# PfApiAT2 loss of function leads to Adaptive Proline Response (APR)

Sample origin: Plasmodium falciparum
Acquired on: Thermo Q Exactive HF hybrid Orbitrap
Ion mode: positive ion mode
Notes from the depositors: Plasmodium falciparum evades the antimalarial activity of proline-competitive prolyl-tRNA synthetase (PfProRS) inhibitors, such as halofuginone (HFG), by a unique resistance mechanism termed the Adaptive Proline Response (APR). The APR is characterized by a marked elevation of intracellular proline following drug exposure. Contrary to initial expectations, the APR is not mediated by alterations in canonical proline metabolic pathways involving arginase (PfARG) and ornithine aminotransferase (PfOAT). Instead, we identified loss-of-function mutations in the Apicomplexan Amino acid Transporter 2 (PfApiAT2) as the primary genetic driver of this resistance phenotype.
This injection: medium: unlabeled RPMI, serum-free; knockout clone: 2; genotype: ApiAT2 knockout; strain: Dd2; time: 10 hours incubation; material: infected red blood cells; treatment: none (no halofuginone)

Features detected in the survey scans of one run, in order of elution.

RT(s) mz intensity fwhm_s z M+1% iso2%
438 685.563 2.7e5 4 1 31 -
439 80.728 3.5e5 3 - - -
439 794.044 3.4e5 2 1 23 -
439 80.615 3.5e5 3 - - -
439 77.950 2.5e5 3 - - -
439 146.165 2.3e6 3 - - -
440 723.539 2.1e6 4 1 50 -
440 442.259 2.8e5 2 2 57 -
440 104.107 1.7e6 4 - - -
441 675.541 1.3e6 3 1 42 -
441 791.526 6.3e5 4 1 54 -
442 123.092 7.6e5 4 - - -
442 711.539 2.5e6 3 1 43 10
442 779.526 7.0e5 3 1 50 10
442 188.070 5.7e5 4 - - -
442 712.040 2.8e5 2 - - -
442 232.115 4.6e5 4 - - -
443 337.113 4.4e5 3 - - -
443 92.981 4.3e5 7 - - -
443 765.510 1.3e6 3 1 45 11
443 771.350 7.7e5 5 2 149 -
443 70.540 4.7e5 6 - - -
443 277.098 4.7e5 8 - - -
443 78.095 3.9e5 7 - - -
443 85.649 3.3e5 6 - - -
443 93.203 3.1e5 6 - - -
443 218.151 2.4e5 6 - - -
443 736.856 2.2e6 6 - - -
443 185.115 1.8e6 9 - - -
443 668.868 8.8e5 6 - - -
443 220.167 2.9e5 5 - - -
444 703.363 3.5e5 6 - - -
444 159.967 1.9e6 7 - - -
444 737.357 7.4e5 6 - - -
444 737.858 3.2e5 3 - - -
445 132.003 5.9e5 8 - - -
445 158.969 5.1e5 6 - - -
445 772.853 4.0e5 6 - - -
445 669.370 2.5e5 2 - - -
445 226.970 3.9e5 5 - - -
445 188.089 2.9e5 5 - - -
445 160.968 7.4e5 7 - - -
445 158.957 6.1e5 2 - - -
446 362.902 2.9e5 7 - - -
446 295.941 5.5e5 7 - - -
447 203.223 9.1e5 5 - - -
447 90.979 8.5e5 6 - - -
447 430.901 4.9e5 6 - - -
447 158.957 6.1e5 3 - - -
447 158.958 4.0e5 3 - - -
447 304.058 3.0e5 8 - - -
447 129.139 3.7e5 8 - - -
447 146.092 2.7e5 3 - - -
449 72.081 3.7e5 3 - - -
449 420.884 2.8e5 2 - - -
449 216.922 9.8e5 2 - - -
449 80.948 3.6e5 2 - - -
449 218.920 3.2e5 2 - - -
449 352.897 3.1e5 1 - - -
450 259.128 2.4e5 3 - - -
450 118.086 1.3e6 2 - - -
450 202.180 3.3e5 5 - - -
451 327.090 2.7e5 3 - - -
451 124.087 5.5e5 5 1 7 -
451 305.108 3.4e5 3 1 16 -
451 261.144 1.2e6 3 1 13 -
451 283.126 6.4e5 3 1 17 -
451 145.108 3.0e5 4 - - -
451 114.128 2.9e5 3 - - -
452 103.131 2.5e6 1 - - -
452 72.081 2.4e6 2 - - -
452 186.213 3.0e5 8 - - -
452 103.131 1.7e6 1 - - -
452 214.079 3.3e5 14 - - -
452 310.139 4.3e5 3 1 15 -
452 214.081 3.0e5 10 - - -
452 186.229 2.4e5 11 - - -
453 102.091 4.1e5 16 - - -
453 335.313 1.5e6 35 - - -
453 233.113 8.6e5 3 1 10 8
453 146.980 5.0e5 5 - - -
453 255.095 3.9e5 2 - - -
453 277.076 3.1e5 2 - - -
453 332.121 2.9e5 4 1 22 -
453 298.024 1.8e6 3 1 8 -
453 269.110 1.2e6 4 1 15 -
453 142.948 1.1e6 2 - - -
453 118.123 9.1e5 8 - - -
453 119.090 3.8e5 4 1 12 -
453 381.061 2.4e5 4 - - -
453 247.128 2.6e6 4 - - -
453 104.107 6.1e5 6 - - -
453 291.092 5.6e5 4 1 10 -
453 313.074 3.2e5 3 - - -
453 230.037 2.8e5 4 - - -
454 229.154 1.2e6 3 1 13 -
454 306.074 1.9e6 4 - - -
454 125.130 2.9e5 4 - - -
454 377.148 2.8e5 3 1 20 -
454 238.087 3.3e5 4 - - -
454 248.132 2.6e5 4 - - -
455 132.102 4.7e5 13 1 10 -
455 104.107 8.4e5 2 - - -
455 124.087 5.3e5 2 - - -
455 508.376 2.9e5 4 - - -
455 147.076 2.8e5 10 - - -
456 230.140 3.3e5 12 - - -
456 300.904 3.4e5 4 - - -
456 393.017 3.1e5 4 - - -
456 232.917 1.1e6 6 - - -
456 371.035 5.7e5 5 - - -
456 137.046 5.7e5 5 - - -
456 254.899 5.0e5 6 - - -
456 322.886 4.2e5 5 - - -
456 199.144 3.9e5 5 1 13 -
456 166.117 3.2e5 11 - - -
456 172.094 2.8e5 5 - - -
457 285.334 3.1e5 34 - - -
457 163.133 1.5e6 10 - - -
457 83.060 9.0e5 13 1 5 -
457 349.053 7.1e5 5 1 13 -
457 284.888 4.8e5 4 - - -
457 124.938 4.7e5 5 - - -
457 186.213 3.9e5 7 - - -
457 107.070 3.0e5 15 - - -
457 233.087 2.6e5 3 - - -
457 104.071 1.5e6 1 - - -
457 211.105 3.8e5 3 - - -
458 118.086 1.1e6 3 - - -
458 189.123 1.6e6 3 1 10 -
458 262.906 8.6e5 3 - - -
458 146.980 7.5e5 5 1 6 -
458 186.230 3.4e5 11 - - -
458 90.091 3.0e5 7 - - -
458 382.865 2.5e5 3 - - -
459 144.982 1.7e6 12 - - -
459 284.331 1.5e6 35 - - -
459 202.216 1.4e6 13 - - -
459 110.097 4.9e5 4 1 12 -
459 131.162 3.8e5 12 - - -
459 118.065 7.2e5 18 - - -
459 76.076 2.4e5 7 - - -
459 215.089 2.4e5 23 - - -
459 798.539 2.4e5 3 1 42 -
459 632.332 2.4e5 2 1 26 -
460 146.980 7.1e5 3 - - -
460 148.034 6.3e5 3 - - -
460 532.316 6.0e5 2 1 27 9
460 494.360 4.5e5 3 1 25 -
460 248.891 4.1e5 3 - - -
460 278.880 3.9e5 3 - - -
460 214.099 2.9e5 26 - - -
460 180.904 2.5e6 3 - - -
460 105.074 4.7e5 3 1 10 -
460 229.154 2.7e5 4 1 15 -
460 106.086 2.6e5 5 - - -
460 552.262 5.8e5 3 1 26 45
460 242.925 1.1e6 3 1 5 7
460 164.008 6.8e5 2 - - -
460 174.938 3.7e5 3 - - -
460 514.305 3.5e5 3 1 24 -
461 158.922 1.7e6 3 - - -
461 522.355 6.5e5 3 1 29 -
461 106.951 5.2e5 4 - - -
461 264.865 4.7e5 2 - - -
461 214.079 3.1e5 15 - - -
461 332.852 2.5e5 2 - - -
461 560.310 1.1e6 3 1 25 6
461 179.982 1.1e6 3 1 6 14
461 198.876 4.8e5 3 - - -
461 348.826 2.7e5 2 - - -
462 258.899 1.8e6 3 1 5 15
462 280.839 6.5e5 3 - - -
462 364.800 6.0e5 4 - - -
462 480.344 5.3e5 4 1 27 -
462 112.896 5.3e5 3 - - -
462 342.860 3.1e5 3 - - -
462 104.107 1.2e6 2 - - -
462 176.894 6.0e5 8 - - -
462 426.821 4.6e5 4 - - -
462 214.850 1.7e6 7 - - -
462 518.300 8.6e5 5 1 30 -
462 510.783 4.6e5 5 - - -
462 122.919 4.0e5 4 - - -
462 448.761 3.0e5 7 - - -
462 594.744 2.4e5 8 - - -
463 358.834 1.2e6 6 - - -
463 123.928 7.5e5 2 - - -
463 360.832 3.7e5 6 - - -
463 126.921 5.5e5 5 - - -
463 104.107 1.5e6 2 1 7 -
463 410.072 2.7e5 4 - - -
463 380.774 9.1e5 5 - - -
463 610.717 5.6e5 4 - - -
463 210.882 5.2e5 4 - - -
463 464.735 3.7e5 4 - - -
463 254.043 2.7e5 6 - - -
463 418.730 2.6e5 5 - - -
464 442.795 1.7e6 6 1 6 41
464 526.757 1.6e6 5 1 9 38
